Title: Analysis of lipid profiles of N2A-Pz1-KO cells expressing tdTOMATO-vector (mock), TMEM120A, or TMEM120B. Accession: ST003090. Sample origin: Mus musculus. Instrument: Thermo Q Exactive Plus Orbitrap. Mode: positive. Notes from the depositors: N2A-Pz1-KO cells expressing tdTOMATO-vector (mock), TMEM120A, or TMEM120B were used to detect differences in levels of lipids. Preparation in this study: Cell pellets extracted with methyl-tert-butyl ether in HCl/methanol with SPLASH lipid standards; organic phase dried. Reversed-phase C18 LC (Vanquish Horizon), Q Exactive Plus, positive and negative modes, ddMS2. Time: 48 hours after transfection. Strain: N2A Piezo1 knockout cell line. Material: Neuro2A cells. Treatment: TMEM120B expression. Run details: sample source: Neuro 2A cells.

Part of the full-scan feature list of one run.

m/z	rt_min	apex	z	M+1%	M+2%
485.3611	11.69	1.7e5	1	27	-
310.2735	11.69	1.4e5	-	-	-
478.4457	11.69	8.7e4	-	-	-
520.4929	11.71	2.0e5	-	-	-
753.5458	11.71	2.0e5	-	-	-
720.5162	11.72	4.5e5	1	50	-
532.4734	11.72	9.4e4	1	40	-
355.2601	11.72	3.4e5	1	29	-
414.4299	11.72	2.1e5	-	-	-
429.4045	11.72	1.1e5	-	-	-
752.5424	11.73	4.4e5	-	-	-
611.4104	11.74	2.8e5	1	26	-
327.3363	11.74	1.2e5	-	-	-
423.3244	11.75	1.6e5	1	41	-
464.3728	11.77	7.0e5	-	-	-
418.3520	11.77	2.3e5	-	-	-
632.3888	11.77	2.0e5	-	-	-
450.3570	11.77	1.3e5	1	35	-
379.3176	11.77	9.2e4	-	-	-
596.5088	11.78	4.3e5	1	41	8
423.3074	11.78	2.1e5	1	24	-
383.3626	11.78	1.9e5	1	28	-
463.3175	11.78	1.4e5	1	38	-
383.3150	11.78	2.2e5	1	24	-
358.3309	11.78	1.7e5	1	25	-
465.3762	11.79	2.2e5	-	-	-
548.4514	11.79	9.6e4	1	41	-
758.4930	11.80	6.5e5	1	46	-
467.3699	11.80	9.7e4	-	-	-
430.3522	11.81	5.0e5	-	-	-
422.3258	11.81	1.5e5	-	-	-
436.3110	11.81	8.5e4	-	-	-
430.3885	11.83	1.4e5	-	-	-
324.3256	11.83	1.0e5	-	-	-
444.4040	11.84	4.9e5	1	26	-
321.2952	11.84	1.6e5	-	-	-
431.3556	11.84	1.4e5	-	-	-
618.4120	11.85	1.2e5	1	40	-
435.3075	11.85	3.1e5	-	-	-
388.3778	11.85	2.3e5	1	28	-
323.2576	11.85	2.2e5	1	31	-
320.2919	11.86	6.6e5	-	-	-
343.3677	11.86	2.3e5	-	-	-
428.3728	11.86	9.0e4	-	-	-
515.4775	11.86	8.4e4	-	-	-
468.4405	11.87	7.2e5	1	31	6
366.3054	11.88	2.3e5	-	-	-
552.4827	11.89	4.6e5	1	33	-
399.4302	11.89	1.3e5	-	-	-
700.8844	11.91	6.0e5	2	88	-
669.8976	11.91	2.9e5	2	80	-
443.4757	11.91	1.4e5	-	-	-
711.8754	11.91	3.2e5	2	81	-
876.4034	11.91	1.4e5	-	-	-
501.4618	11.91	1.1e5	-	-	-
686.9000	11.92	9.4e4	2	57	-
580.4330	11.93	7.0e5	-	-	-
428.4569	11.94	6.3e5	1	28	-
442.4724	11.94	4.6e5	-	-	-
602.4148	11.94	1.5e5	-	-	-
363.3339	11.94	9.6e4	-	-	-
548.4663	11.94	8.5e4	-	-	-
1195.2192	11.94	8.4e4	-	-	-
327.2887	11.95	9.3e4	-	-	-
784.5086	11.96	4.1e5	1	46	11
610.4433	11.96	1.0e5	-	-	-
861.3844	11.97	5.6e5	-	-	-
351.3252	11.97	1.9e5	-	-	-
581.4363	11.98	2.4e5	-	-	-
1154.7225	11.98	6.5e5	1	40	13
599.3449	11.98	1.9e5	2	66	-
579.3483	11.98	9.8e4	2	91	-
588.3541	11.99	7.5e5	2	61	-
862.6236	11.99	6.2e5	1	57	18
650.4745	11.99	4.3e5	1	45	11
508.4566	11.99	3.6e5	1	36	-
369.3354	11.99	1.9e5	-	-	-
462.4145	11.99	1.3e5	-	-	-
440.3421	11.99	1.1e5	-	-	-
1175.7010	12.00	3.0e5	1	70	-
875.4001	12.00	2.8e5	-	-	-
387.3616	12.00	1.4e5	-	-	-
450.4299	12.00	8.5e4	-	-	-
862.3878	12.01	2.3e5	-	-	-
628.4303	12.01	2.0e5	1	48	-
404.3363	12.01	1.6e5	-	-	-
574.4670	12.01	8.7e4	-	-	-
739.5313	12.01	8.5e4	-	-	-
434.3834	12.02	5.8e5	1	29	-
388.3585	12.02	3.7e5	-	-	-
439.3387	12.02	3.7e5	-	-	-
721.5004	12.02	1.7e5	-	-	-
792.5739	12.02	1.5e5	-	-	-
700.5711	12.02	1.4e5	-	-	-
381.3355	12.02	1.4e5	-	-	-
479.3150	12.02	9.7e4	-	-	-
348.3254	12.03	7.5e5	1	25	-
383.2914	12.03	2.9e5	-	-	-
376.3777	12.03	2.9e5	1	23	-
411.3245	12.03	2.3e5	1	23	-
538.3862	12.03	1.9e5	1	36	-
405.3676	12.03	1.4e5	-	-	-
326.3412	12.04	1.6e5	-	-	-
365.2445	12.04	1.1e5	-	-	-
588.4250	12.04	9.3e4	-	-	-
525.5347	12.04	3.0e5	-	-	-
327.3252	12.04	2.3e5	-	-	-
357.3835	12.04	1.3e5	-	-	-
331.2990	12.04	9.4e4	-	-	-
406.3692	12.05	1.3e5	-	-	-
384.2948	12.05	1.1e5	-	-	-
389.3617	12.05	1.0e5	-	-	-
673.5268	12.06	1.8e5	1	46	-
750.5634	12.06	1.4e5	1	51	-
552.1960	12.06	1.0e5	-	-	-
658.5028	12.06	9.1e4	1	57	-
526.5381	12.07	1.2e5	-	-	-
449.3209	12.07	9.8e4	-	-	-
411.3825	12.07	9.2e4	-	-	-
580.5291	12.08	2.3e5	1	42	-
353.2806	12.08	9.9e4	-	-	-
720.4796	12.08	9.6e4	1	52	-
376.3202	12.08	8.2e4	-	-	-
334.3075	12.09	2.5e5	-	-	-
594.5448	12.09	1.2e5	1	37	-
386.3621	12.09	1.0e5	-	-	-
776.5787	12.10	7.2e5	-	-	-
341.2442	12.10	2.0e5	-	-	-
319.2626	12.11	3.7e5	1	28	-
538.4823	12.11	1.1e5	1	47	-
691.9109	12.12	1.6e5	2	91	-
534.5086	12.12	8.0e4	-	-	-
464.4302	12.13	3.3e5	1	27	19
597.4116	12.13	1.5e5	1	49	-
818.5897	12.13	1.3e5	1	54	-
501.4982	12.13	8.2e4	-	-	-
312.2891	12.14	5.6e5	-	-	-
393.3330	12.14	2.8e5	1	29	-
494.5651	12.14	2.4e5	1	45	-
377.3403	12.14	9.6e4	-	-	-
566.4408	12.14	9.2e4	-	-	-
592.4562	12.15	3.3e5	-	-	-
439.4614	12.15	2.8e5	1	33	-
411.4301	12.16	4.2e5	1	31	-
371.3511	12.16	2.2e5	-	-	-
874.5427	12.16	1.1e5	-	-	-
388.3776	12.17	3.9e5	1	31	-
397.4145	12.17	3.7e5	1	24	-
395.3664	12.17	1.7e5	-	-	-
487.4826	12.17	1.5e5	-	-	-
445.4356	12.17	1.4e5	-	-	-
313.2925	12.17	1.3e5	-	-	-
395.3512	12.17	1.2e5	-	-	-
370.3672	12.17	1.2e5	-	-	-
505.4437	12.17	8.2e4	-	-	-
398.3734	12.17	5.9e5	1	25	-
819.3375	12.17	2.5e5	-	-	-
541.5294	12.17	2.4e5	1	36	-
405.2992	12.17	2.0e5	-	-	-
682.6694	12.17	1.4e5	-	-	-
791.4796	12.17	1.1e5	-	-	-
739.5666	12.17	7.9e4	-	-	-
564.4016	12.18	5.0e5	1	38	-
461.3981	12.18	3.3e5	1	28	-
311.2575	12.18	2.4e5	1	20	-
685.9103	12.18	1.4e5	2	46	-
593.4598	12.18	1.4e5	-	-	-
730.5089	12.18	9.8e4	-	-	-
509.3958	12.18	9.0e4	-	-	-
747.5159	12.19	4.2e5	1	50	13
777.5822	12.19	3.2e5	1	30	-
370.3865	12.19	3.2e5	-	-	-
382.3673	12.19	2.6e5	1	28	-
317.2444	12.19	2.1e5	-	-	-
649.6596	12.19	1.4e5	1	38	-
515.4063	12.19	1.1e5	-	-	-
661.5267	12.19	1.1e5	-	-	-
586.3835	12.19	9.4e4	-	-	-
769.4977	12.20	3.7e5	-	-	-
504.4403	12.20	2.5e5	-	-	-
738.5631	12.20	1.8e5	-	-	-
470.3831	12.20	1.2e5	-	-	-
780.5739	12.20	1.1e5	-	-	-
858.2779	12.20	1.0e5	-	-	-
636.4588	12.20	9.6e4	-	-	-
562.4071	12.20	9.0e4	-	-	-
802.5946	12.20	8.6e4	-	-	-
802.5561	12.20	8.5e4	-	-	-
363.3333	12.20	8.4e4	-	-	-
361.1830	12.20	8.1e4	-	-	-
321.3147	12.21	5.6e5	1	28	-
744.5137	12.21	5.2e5	1	43	-
422.3597	12.21	4.3e5	1	30	-
376.2968	12.21	4.2e5	-	-	-
393.3138	12.21	3.4e5	1	24	-
396.3941	12.21	2.8e5	1	38	19
365.1351	12.21	2.3e5	-	-	-
404.3727	12.21	2.3e5	-	-	-
876.2892	12.21	2.1e5	1	40	-
442.3261	12.21	1.7e5	-	-	-
437.2867	12.21	1.6e5	-	-	-
706.5369	12.21	1.5e5	-	-	-
355.3678	12.21	1.5e5	-	-	-
798.5609	12.21	1.4e5	1	66	-
411.2449	12.21	1.3e5	-	-	-
385.3457	12.21	1.2e5	-	-	-
638.5707	12.21	1.2e5	-	-	-
760.5459	12.21	1.1e5	-	-	-
621.9730	12.21	1.1e5	-	-	-
898.2707	12.21	1.1e5	-	-	-
373.2729	12.21	8.7e4	-	-	-
314.3048	12.22	3.1e5	1	25	-
337.1045	12.22	2.0e5	-	-	-
352.3203	12.22	1.3e5	-	-	-
385.3306	12.22	1.1e5	-	-	-
393.3695	12.22	8.6e4	-	-	-
854.5373	12.23	2.5e5	1	55	-
928.5743	12.23	2.3e5	1	53	-
752.5060	12.23	2.0e5	1	51	-
729.5052	12.23	2.0e5	-	-	-
330.2457	12.23	1.9e5	-	-	-
770.5013	12.23	1.5e5	-	-	-
523.2990	12.23	9.6e4	-	-	-
796.2614	12.23	5.8e5	1	40	-
409.3281	12.23	2.2e5	1	25	-
698.4719	12.23	1.7e5	-	-	-
812.5417	12.23	1.6e5	-	-	-
774.5628	12.23	1.6e5	1	59	-
552.4251	12.23	9.6e4	-	-	-
492.3651	12.23	8.9e4	-	-	-
776.5422	12.23	8.8e4	-	-	-
779.5245	12.23	8.7e4	-	-	-
376.1594	12.23	8.0e4	-	-	-
387.3461	12.24	2.3e5	-	-	-
810.5117	12.24	1.6e5	-	-	-
712.5115	12.24	1.3e5	1	59	-
425.3597	12.24	9.5e4	-	-	-
365.3019	12.25	3.3e5	-	-	-
372.3464	12.25	1.1e5	-	-	-
560.4514	12.25	1.0e5	-	-	-
407.3125	12.25	9.9e4	-	-	-
676.4900	12.26	8.1e5	1	37	9
827.5459	12.26	1.8e5	-	-	-
802.6518	12.26	1.8e5	1	57	-
901.5616	12.26	1.6e5	-	-	-
377.3008	12.26	1.4e5	-	-	-
367.3563	12.26	1.3e5	-	-	-
340.3562	12.26	1.0e5	-	-	-
680.5212	12.26	9.5e4	-	-	-
530.4408	12.27	6.0e5	-	-	-
420.4039	12.27	2.6e5	1	26	-
896.2551	12.27	1.9e5	1	37	-
778.5217	12.27	1.6e5	-	-	-
385.2730	12.27	1.5e5	-	-	-
780.6698	12.27	1.2e5	1	54	-
384.3828	12.27	9.5e4	-	-	-
492.4405	12.27	8.7e4	-	-	-
843.5133	12.28	3.1e5	1	53	-
375.1560	12.28	2.5e5	-	-	-
831.4978	12.28	1.7e5	1	44	-
367.2601	12.28	1.5e5	-	-	-
576.4826	12.28	1.5e5	-	-	-
788.5424	12.28	1.1e5	-	-	-
409.2366	12.28	9.6e4	-	-	-
417.2990	12.28	8.2e4	-	-	-
544.4565	12.29	2.8e5	-	-	-
548.4643	12.29	1.5e5	1	44	-
793.3230	12.29	1.4e5	-	-	-
558.4875	12.29	8.3e4	-	-	-
481.2917	12.29	8.3e4	-	-	-
826.5425	12.29	3.6e5	-	-	-
494.4560	12.29	2.7e5	1	33	-
821.5311	12.29	2.3e5	1	51	-
770.5291	12.29	2.2e5	1	43	-
758.2845	12.29	2.1e5	-	-	-
939.5940	12.29	1.3e5	1	75	-
355.3201	12.29	1.3e5	-	-	-
778.6306	12.29	1.2e5	-	-	-
720.2329	12.29	1.1e5	-	-	-
905.5140	12.29	1.1e5	-	-	-
664.4901	12.29	1.0e5	-	-	-
698.1884	12.29	1.0e5	-	-	-
874.2731	12.30	5.1e5	-	-	-
526.4612	12.30	2.3e5	-	-	-
566.4536	12.30	2.3e5	1	36	-
383.3149	12.30	2.1e5	-	-	-
618.4720	12.30	1.0e5	-	-	-
366.3051	12.30	9.1e4	-	-	-
905.5539	12.30	8.8e4	-	-	-
594.4486	12.30	8.5e4	-	-	-
531.4443	12.31	2.2e5	-	-	-
516.4252	12.31	1.8e5	-	-	-
773.5320	12.31	1.6e5	1	43	-
474.3781	12.31	1.4e5	-	-	-
919.3306	12.31	9.4e4	-	-	-
750.5526	12.31	9.2e4	-	-	-
804.5226	12.32	9.1e4	-	-	-
545.4598	12.32	8.7e4	-	-	-
345.2782	12.32	8.1e4	-	-	-
549.4869	12.33	6.0e5	1	42	-
430.3884	12.33	2.5e5	-	-	-
721.5004	12.33	1.9e5	-	-	-
411.3074	12.33	8.8e4	-	-	-
527.4648	12.33	8.5e4	-	-	-
442.3001	12.34	5.1e5	-	-	-
743.4821	12.34	2.5e5	1	44	-
368.3516	12.34	1.5e5	-	-	-
738.5269	12.35	6.4e5	-	-	-
413.3618	12.35	1.3e5	-	-	-
800.5787	12.35	8.6e4	-	-	-
857.5135	12.36	6.0e5	-	-	-
900.5582	12.36	3.0e5	-	-	-
756.4773	12.36	2.2e5	-	-	-
875.2766	12.36	1.8e5	-	-	-
435.3437	12.36	1.3e5	-	-	-
547.5189	12.36	9.2e4	-	-	-
795.5135	12.36	2.0e5	1	49	-
355.2576	12.36	1.3e5	-	-	-
623.5024	12.36	9.5e4	-	-	-
820.3408	12.36	9.0e4	-	-	-
726.5057	12.36	8.2e4	-	-	-
379.3175	12.37	2.2e5	1	27	-
879.4954	12.37	1.4e5	1	52	-
722.5040	12.37	8.3e4	-	-	-
339.3252	12.39	4.6e5	-	-	-
952.5740	12.39	2.1e5	-	-	-
381.3331	12.39	1.4e5	-	-	-
723.5160	12.39	1.2e5	-	-	-
337.2733	12.39	1.1e5	-	-	-
903.4956	12.39	1.0e5	1	53	-
757.4809	12.39	8.5e4	-	-	-
859.5326	12.40	5.1e5	1	50	-
858.5170	12.40	3.2e5	-	-	-
410.3173	12.40	2.2e5	-	-	-
376.3778	12.40	1.9e5	1	31	-
642.4353	12.40	1.7e5	1	37	-
359.3512	12.40	1.4e5	1	32	-
350.3410	12.40	1.2e5	-	-	-
755.5208	12.40	1.0e5	1	50	-
602.4982	12.40	9.0e4	-	-	-
815.5613	12.40	8.4e4	-	-	-
835.5314	12.41	6.6e5	1	48	-
881.5136	12.41	5.0e5	1	58	-
703.9090	12.41	2.3e5	2	85	-
665.6543	12.41	8.1e4	-	-	-
599.5024	12.42	6.1e5	1	46	-
803.5216	12.42	2.4e5	-	-	-
428.3515	12.42	2.2e5	1	31	-
340.3282	12.42	1.1e5	-	-	-
411.3255	12.43	1.9e5	1	32	-
373.3781	12.43	1.9e5	-	-	-
904.5508	12.43	1.6e5	-	-	-
714.8999	12.43	1.4e5	2	68	-
683.9130	12.43	1.1e5	-	-	-
443.3036	12.43	8.1e4	-	-	-
830.5752	12.44	2.4e5	1	44	-
469.3853	12.44	8.4e4	-	-	-
782.4928	12.45	1.8e5	1	45	-
724.4877	12.45	9.9e4	-	-	-
718.5564	12.45	8.8e4	-	-	-
847.6021	12.46	4.6e5	1	50	16
330.3271	12.46	2.6e5	-	-	-
953.5776	12.46	9.7e4	-	-	-
478.3672	12.47	7.1e5	-	-	-
338.3048	12.47	3.7e5	1	27	-
772.5169	12.47	2.6e5	-	-	-
927.5772	12.47	2.5e5	-	-	-
639.4779	12.47	1.3e5	-	-	-
931.5304	12.47	1.1e5	1	66	-
388.3523	12.47	1.1e5	-	-	-
497.4221	12.47	9.0e4	-	-	-
817.5768	12.47	7.9e4	-	-	-
808.5107	12.48	5.1e5	1	58	-
313.2730	12.48	4.9e5	1	23	-
508.4264	12.48	3.0e5	-	-	-
450.3570	12.48	1.9e5	-	-	-
830.4928	12.48	8.7e4	-	-	-
890.6549	12.49	1.5e5	-	-	-
649.5180	12.49	1.2e5	1	58	-
751.5669	12.49	8.5e4	-	-	-
771.5135	12.49	4.9e5	-	-	-
926.5738	12.49	4.8e5	-	-	-
640.5863	12.49	4.1e5	1	46	-
1181.7503	12.49	2.9e5	1	69	32
479.3706	12.49	2.6e5	1	25	-
717.5528	12.49	2.1e5	-	-	-
681.5048	12.49	9.1e4	-	-	-
687.5424	12.49	9.1e4	-	-	-
929.5109	12.50	2.5e5	1	50	-
905.5828	12.50	2.2e5	-	-	-
602.3696	12.50	1.8e5	2	74	-
840.5222	12.50	1.1e5	-	-	-
751.5388	12.50	1.1e5	-	-	-
788.5435	12.50	9.0e4	-	-	-
777.5823	12.50	9.0e4	-	-	-
591.3787	12.51	4.5e5	2	72	-
697.5240	12.51	4.0e5	-	-	-
785.5143	12.51	1.9e5	-	-	-
477.3680	12.51	1.0e5	-	-	-
702.5056	12.52	6.4e5	1	42	12
